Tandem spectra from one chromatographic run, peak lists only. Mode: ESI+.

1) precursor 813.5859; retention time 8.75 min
strong (>30%): 264.1852 273.1858 804.5537 813.5881
medium (5-30%): 87.0415 117.0907 117.9592 158.9591 184.8956 186.1274 331.2073 365.1351 371.2411 419.8059 447.8975 615.4831 679.4655 795.5497

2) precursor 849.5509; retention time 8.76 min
strong (>30%): 226.9516 815.5620 816.0586 816.5769 817.0614
medium (5-30%): 140.9556 184.8893 225.0205 337.1093 405.8390 446.9147 508.6693 730.8339 759.5272 805.5218 814.5610 818.0563 846.2888

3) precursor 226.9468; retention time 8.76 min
strong (>30%): 90.9769 158.9613
medium (5-30%): 83.0877 84.0880 125.0309
weak (<5%): 111.1176 143.9612 184.2049

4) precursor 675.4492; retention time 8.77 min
strong (>30%): 675.4503
medium (5-30%): 206.1386 337.1061 365.1336 672.9659 673.4743
weak (<5%): 87.0435 200.9519 226.9509 264.1809 344.7831 357.2707 365.7450 366.1397 441.2892 612.9335 631.3991 652.4554

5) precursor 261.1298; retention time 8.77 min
strong (>30%): 261.1320
medium (5-30%): 80.9485 90.9761 161.0808 202.1188 219.1307
weak (<5%): 178.0769 189.0881 220.1685

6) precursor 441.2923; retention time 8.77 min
strong (>30%): 107.9663 111.0783 184.8889 185.8935 202.8985 226.9482 230.8945 301.0172 306.9337 315.1997 317.2180 347.7858 367.1444 377.0084 405.3597 424.9825 439.2410 439.5070

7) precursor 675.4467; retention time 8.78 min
strong (>30%): 675.4495
medium (5-30%): 365.1368 673.4763
weak (<5%): 90.9782 158.9644 177.1216 226.9490 336.9263 337.1042 352.9030 446.7129 623.4178 623.8505 631.4073 652.9524 671.9801 672.9708 673.4055

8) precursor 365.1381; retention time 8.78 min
strong (>30%): 365.1356
medium (5-30%): 90.9788 158.9652 226.9505
weak (<5%): 129.9847 140.0614 162.9957 184.8877 195.1178 226.9116 227.9459 228.9461 243.1021 252.8768 320.8625 345.2100 362.2359 363.2497

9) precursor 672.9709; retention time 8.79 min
strong (>30%): 184.8879 226.9505 669.4326 669.9337 670.4374 672.9632
medium (5-30%): 157.1244 238.1513 258.1615 264.9326 410.4971 602.9273 652.3924 652.4639 652.9379 670.9549 671.4105 671.4530

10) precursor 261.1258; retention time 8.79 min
strong (>30%): 261.1292
weak (<5%): 80.9483 107.9644 116.0589 127.0756 134.0954 149.0599 225.1218 259.1350 259.2747

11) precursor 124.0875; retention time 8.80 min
strong (>30%): 124.0871
weak (<5%): 83.0593

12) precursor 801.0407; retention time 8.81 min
strong (>30%): 226.9481 799.5334 801.0453
medium (5-30%): 87.0440 117.0876 184.8933 186.1300 215.1402 233.1725 243.1586 244.1632 252.8726 320.8629 365.1473 430.9174 776.5246 797.5513 798.5637

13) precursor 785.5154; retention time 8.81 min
strong (>30%): 365.1382 785.5179
medium (5-30%): 87.0433 218.9232 226.9502 362.9271 366.1393 388.8458 438.2055 734.0372 756.5001 763.0035 764.1839 775.3893 779.6911 783.0294 783.1538 783.5357

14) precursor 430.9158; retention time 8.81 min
strong (>30%): 226.9504
medium (5-30%): 90.9748 158.9623 226.8984 227.9609 318.8313 362.9413 364.9149 365.1212 428.3135 429.1930 429.2913
weak (<5%): 161.0005 202.9067 225.0504 226.8697 269.7661 316.1284

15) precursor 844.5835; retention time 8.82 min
strong (>30%): 815.5552 841.2390 844.5776
medium (5-30%): 200.9535 226.9524 252.8784 365.1391 385.2009 447.7198 472.8965 641.1866 745.1757 756.9927 812.5521 840.8874 841.5520 841.9075 842.6088

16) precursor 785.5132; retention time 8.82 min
strong (>30%): 785.5172
medium (5-30%): 87.0426 365.1360 756.4966 762.5043 763.0103 783.0388 783.5311
weak (<5%): 158.9650 337.1107 478.7405 739.5067 763.5317 763.8406 764.1674 764.2054 764.5282 772.7010

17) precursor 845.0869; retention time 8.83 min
strong (>30%): 845.0866
medium (5-30%): 184.8882 226.9482 365.1338 840.9004 841.5723 841.8979 842.2442 843.5618
weak (<5%): 227.9542 352.8076 395.9251 607.7096 756.9818 757.5140 822.2346 839.5692 841.2574

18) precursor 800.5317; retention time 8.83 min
strong (>30%): 800.5428
medium (5-30%): 90.9767 115.0807 158.9665 184.8881 226.9240 226.9529 231.1582 252.8728 362.9275 430.9217 533.8461 566.8835 764.0338 777.5443 778.0283 796.5529 797.0375

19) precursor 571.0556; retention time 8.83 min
strong (>30%): 571.0474
medium (5-30%): 90.9760 99.0402 138.0912 218.9168 226.9542 242.8490 249.1570 265.9626 282.9413 334.9656 336.9236 403.3439 434.8593 436.8198 503.3241 539.2773 569.3605

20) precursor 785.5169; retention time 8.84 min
strong (>30%): 785.5171
medium (5-30%): 87.0437 762.5209 763.0125 783.0430 783.5475
weak (<5%): 184.8905 200.1216 226.9492 365.1345 733.4952 756.4919 763.4847 763.5222 763.8577 764.1864 764.5256 764.8447

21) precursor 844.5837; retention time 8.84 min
strong (>30%): 844.5845
medium (5-30%): 226.9482 841.2491 841.5807 841.9144 842.6161
weak (<5%): 117.0906 158.9632 184.8882 365.1363 366.1469 389.2600 821.0553 840.8915 840.9293 841.6331 842.0953 842.9123

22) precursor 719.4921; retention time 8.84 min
strong (>30%): 719.4962
medium (5-30%): 87.0452 117.0877 158.9659 184.8944 216.9256 226.9473 446.7072 716.9865 717.5177
weak (<5%): 242.9187 243.9412 253.8757 294.2086 393.9654 514.9300 548.8251 582.7836

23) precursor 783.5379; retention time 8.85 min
strong (>30%): 87.0430 252.8778 365.1356 718.7805 733.9886 762.5244 763.0162 763.5070 783.5446
medium (5-30%): 157.1200 158.9604 184.8877 218.9162 226.9591 342.1985 457.2932 733.4813 763.8503

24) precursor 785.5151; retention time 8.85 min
strong (>30%): 785.5157
medium (5-30%): 762.5171 783.0386 783.5396
weak (<5%): 81.0297 87.0446 184.8911 200.1241 226.9512 258.1619 320.8652 733.4930 763.0092 763.5106 763.8498 764.0211 764.1885 783.1859

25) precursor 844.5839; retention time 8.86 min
strong (>30%): 844.5866
medium (5-30%): 842.0929
weak (<5%): 184.8895 226.9497 362.9291 365.1414 619.4203 816.0579 822.2322 822.5869 840.8793 841.2401 841.5732 841.6644 841.9060 842.2234 842.5924 842.9277

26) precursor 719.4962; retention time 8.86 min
strong (>30%): 719.4946
medium (5-30%): 184.8812 226.9512 284.8150 345.0201 717.5328
weak (<5%): 214.1745 320.8607 331.2126 346.7892 365.0000 430.9199 490.8771 547.0275 640.4510 699.4704 708.5048 717.3097

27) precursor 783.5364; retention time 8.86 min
strong (>30%): 87.0425 762.5046 763.0186 763.5199 783.5345
medium (5-30%): 81.0286 200.1245 203.1383 226.9437 365.1348 441.3015 733.4462 734.5013 739.5070 762.7800 764.0245 764.5248 780.5138

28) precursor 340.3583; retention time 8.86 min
strong (>30%): 340.3584
medium (5-30%): 184.1726 338.1067 338.3488
weak (<5%): 85.1038 96.0840 105.0305 120.9860 156.1384 163.0762 182.7962 200.1754 228.2235 268.2619 282.9871 295.1730 337.1049 338.0766

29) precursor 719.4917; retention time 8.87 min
strong (>30%): 719.4915
medium (5-30%): 717.0148 717.5101
weak (<5%): 87.0425 90.9748 99.0837 164.9183 175.0377 177.1184 184.8862 186.1291 229.0045 293.1996 351.2495 407.0099 446.8123 481.8759 650.7708

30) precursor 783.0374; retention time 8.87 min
strong (>30%): 733.5016 762.5081 763.0142 763.5139 783.0400
medium (5-30%): 87.0444 158.9628 184.8919 203.1272 229.1436 337.1023 420.8873 733.9849 739.5298 764.0299 764.8500 772.3112 779.5029

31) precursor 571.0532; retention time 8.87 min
strong (>30%): 571.0540
medium (5-30%): 87.0495 184.8832
weak (<5%): 99.0450 233.1726 233.9552 285.9540 302.2099 312.3203 313.2148 327.2176 346.7737 349.2718 363.9261 546.8447 561.3769 568.4750 569.3196

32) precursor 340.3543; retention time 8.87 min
strong (>30%): 340.3567
medium (5-30%): 81.0690 105.0331 109.9108 135.0056 155.9682 156.1352 184.8874 209.1485 214.2223 338.0565 338.1062 338.2075 338.2906 338.3392
weak (<5%): 107.9696 226.2173 242.2556

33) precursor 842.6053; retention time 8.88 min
strong (>30%): 158.9635 175.1321 226.9517 362.9266 757.0056 822.2367 839.5812 840.9200 842.6080
medium (5-30%): 184.8874 215.1448 407.3085 446.7109 771.9860 822.5786 834.1074 838.5688 840.3743

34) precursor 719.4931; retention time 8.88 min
strong (>30%): 719.4919
medium (5-30%): 226.9529 717.0258 717.5214
weak (<5%): 80.9464 99.0823 157.1225 184.8872 216.9244 252.8786 284.8169 353.2332 430.9079 456.8411 487.3164 698.4620 698.9702 708.9990

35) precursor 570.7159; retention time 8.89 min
strong (>30%): 570.7198
weak (<5%): 184.8692 184.8835 186.0999 186.1218 226.9426 226.9610 267.1867 292.2267 297.2483 362.9259 371.2290 408.2675 515.5249 525.2566 531.1763 564.8267 567.3502

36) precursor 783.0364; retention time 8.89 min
strong (>30%): 87.0437 762.5127 763.0089 763.5120 783.0393
medium (5-30%): 99.0799 226.9503 255.1587 365.1300 503.3193 704.4600 733.4952 734.0045 739.5074 740.5103 763.8380 764.2000 779.5273

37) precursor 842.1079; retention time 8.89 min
strong (>30%): 226.9505 255.1489 503.3214 842.1029
medium (5-30%): 81.0329 158.9628 184.8895 200.9573 336.9258 365.1254 432.3008 566.8819 756.9991 779.1639 817.5568 821.5499 833.6012 840.5624

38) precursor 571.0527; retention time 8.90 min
strong (>30%): 571.0543
weak (<5%): 81.0297 90.9770 117.0928 136.1174 186.1255 200.9508 215.1399 269.9708 291.2208 298.9721 302.7179 336.9287 458.3344 517.5266 540.4739 562.6143 568.0715

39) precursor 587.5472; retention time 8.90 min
strong (>30%): 587.5518
medium (5-30%): 184.8881 226.9479
weak (<5%): 137.0105 184.9922 216.9162 243.9362 279.2050 284.8132 284.9088 295.9428 307.0109 312.8360 322.8615 346.7852 487.2367 494.2834 583.8625

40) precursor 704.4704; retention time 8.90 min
strong (>30%): 226.9518 704.4749
medium (5-30%): 99.0814 158.9643 200.9559 303.9760 362.9311 365.1341 366.1411 400.8134 430.9187 652.4434 652.9455 675.4833 676.0822 681.9897 701.2070 702.4808

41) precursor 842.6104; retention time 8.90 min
strong (>30%): 226.9499 840.9113 842.6080
medium (5-30%): 87.0430 90.9748 117.0936 131.0351 162.9991 175.1306 233.1779 362.9305 430.9155 447.2969 505.3362 566.8915 677.4341 815.2823 839.5704

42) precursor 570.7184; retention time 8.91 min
strong (>30%): 570.7197
weak (<5%): 117.0903 157.1084 186.1258 200.9488 267.1748 273.1857 298.9812 336.9319 337.1087 363.9301 437.2114 499.8324 525.3588 551.1169 567.5815 567.8593 568.5618

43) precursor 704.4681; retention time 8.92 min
strong (>30%): 704.4707
medium (5-30%): 99.0825 157.1180 158.9635 226.9509 264.1833 430.9160 498.8923 701.9949
weak (<5%): 140.9950 216.9312 235.1640 298.9724 336.9241 631.4341 669.4299 681.4681 702.4764

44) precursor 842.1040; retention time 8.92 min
strong (>30%): 158.9632 226.9491 842.1050
medium (5-30%): 117.0888 186.1252 200.9510 346.7967 362.9203 429.2779 430.9179 505.3365 563.3732 566.8920 621.4133 679.4641 822.5598 837.7645 838.0597

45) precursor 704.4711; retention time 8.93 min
strong (>30%): 704.4720
medium (5-30%): 226.9522 337.1049 362.9288 430.9175 681.4619 701.9903 702.4977
weak (<5%): 80.9487 81.0300 206.8950 322.2180 335.8157 352.8125 503.3206 652.9407 681.9772 683.4449

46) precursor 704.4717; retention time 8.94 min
strong (>30%): 704.4719
medium (5-30%): 158.9671 226.9489 430.9124 701.9821 702.4933
weak (<5%): 99.0831 157.1175 235.1619 252.8711 297.8757 337.1040 362.9311 365.1375 565.6845 566.8843 681.4591 701.4796

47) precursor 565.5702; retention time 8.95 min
strong (>30%): 282.2795 310.3107 565.5666
medium (5-30%): 90.9769 158.9636 226.9483 281.2953 283.2849 299.3066 309.3308 311.3162 327.3394 328.3441 362.9327 430.9191 562.3265 562.3840 563.3774

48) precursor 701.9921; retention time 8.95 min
strong (>30%): 226.9502 698.4593 698.9548 699.4569
medium (5-30%): 81.0359 90.9767 158.9666 184.8907 336.9332 337.1083 430.9168 452.2921 498.9036 681.4604 681.9705 699.0259 699.9711 701.9951

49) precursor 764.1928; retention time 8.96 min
strong (>30%): 764.1877
medium (5-30%): 101.0734 158.9621 184.8891 216.9219 226.9518 252.8823 284.8129 352.8040 488.7661 626.7571 727.4814 745.5004 762.1960 762.5305
weak (<5%): 90.9783 233.1705 430.9172

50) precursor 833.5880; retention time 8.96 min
strong (>30%): 117.0894 158.9633 215.1432 226.9528 829.5673 830.0627 830.5641
medium (5-30%): 99.0670 175.1335 184.8900 362.9316 430.9094 505.3299 795.5485 807.0593 829.9767 831.0612 831.5464

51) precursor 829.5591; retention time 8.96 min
strong (>30%): 226.9492 829.5532
medium (5-30%): 117.0885 175.1355 216.9293 233.1759 273.1884 284.8163 285.8113 311.8796 321.1951 420.7740 430.7768 624.8526 692.8225 764.2017 793.6139 795.5313

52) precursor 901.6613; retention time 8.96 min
strong (>30%): 587.5509 588.5545
medium (5-30%): 158.9664 226.9538 243.9538 345.0766 362.9318 474.9202 488.7920 498.8950 589.5535 880.9607 881.2839 897.3542 897.6329 899.2708 899.6115 899.9292

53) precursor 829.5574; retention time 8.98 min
strong (>30%): 226.9496 829.5604
medium (5-30%): 115.0761 117.0914 158.9633 184.8865 244.1696 252.8745 284.8136 291.2269 422.8757 624.7399 679.4441 795.5261 799.5042 805.5367 806.5591 827.5938

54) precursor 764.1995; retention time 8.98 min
strong (>30%): 226.9517 761.8671
medium (5-30%): 81.0323 87.0470 90.9755 203.1322 284.8207 352.8162 362.9251 430.9037 525.3482 727.4807 727.9933 728.4855 762.1995 762.4164 762.5186 762.5576

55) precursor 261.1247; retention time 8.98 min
strong (>30%): 90.9768 157.1027 220.1481 244.0718 259.2861

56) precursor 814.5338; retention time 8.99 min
strong (>30%): 814.5349
medium (5-30%): 791.5245 792.0398 812.0586
weak (<5%): 87.0428 184.8870 226.9524 496.8232 740.0443 762.5171 763.0106 763.8486 769.0220 776.2657 786.0107 792.5364 793.0237 812.5744

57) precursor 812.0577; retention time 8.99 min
strong (>30%): 87.0443 226.9523 791.5354 792.0241 792.5422 793.0400 808.5598 809.0421 812.0572
medium (5-30%): 216.9210 337.1021 352.8146 362.9283 482.8863 587.5450 734.0006 747.5124 762.4992

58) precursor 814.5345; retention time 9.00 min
strong (>30%): 814.5339
medium (5-30%): 791.5325 812.0596 812.5583
weak (<5%): 87.0428 158.9636 200.1213 226.9496 258.1648 352.8007 365.1331 762.5054 763.5064 785.4987 792.0327 792.5418 793.0446 811.9827

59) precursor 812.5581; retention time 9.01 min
strong (>30%): 791.5335 792.0370 792.5402 812.5648
medium (5-30%): 81.0302 87.0440 99.0811 226.9507 233.1762 255.1546 298.1848 337.1026 362.9281 727.4752 763.8453 764.8572 768.5182 769.0280

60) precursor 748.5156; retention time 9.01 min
strong (>30%): 745.1841 745.5089 748.5093
medium (5-30%): 90.9774 158.9642 184.8902 215.1511 226.9514 301.8987 344.8013 623.5992 701.4866 744.3284 744.5070 744.8419 745.8463 746.1613 746.5270

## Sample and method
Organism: Homo sapiens
MS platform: maXis
Preparation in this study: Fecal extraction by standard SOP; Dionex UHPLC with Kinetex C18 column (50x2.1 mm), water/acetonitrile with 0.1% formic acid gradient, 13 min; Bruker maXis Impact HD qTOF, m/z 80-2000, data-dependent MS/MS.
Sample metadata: material: feces
Data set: Danone fermentation study
Keywords: fecal, fermentation, fermented foods
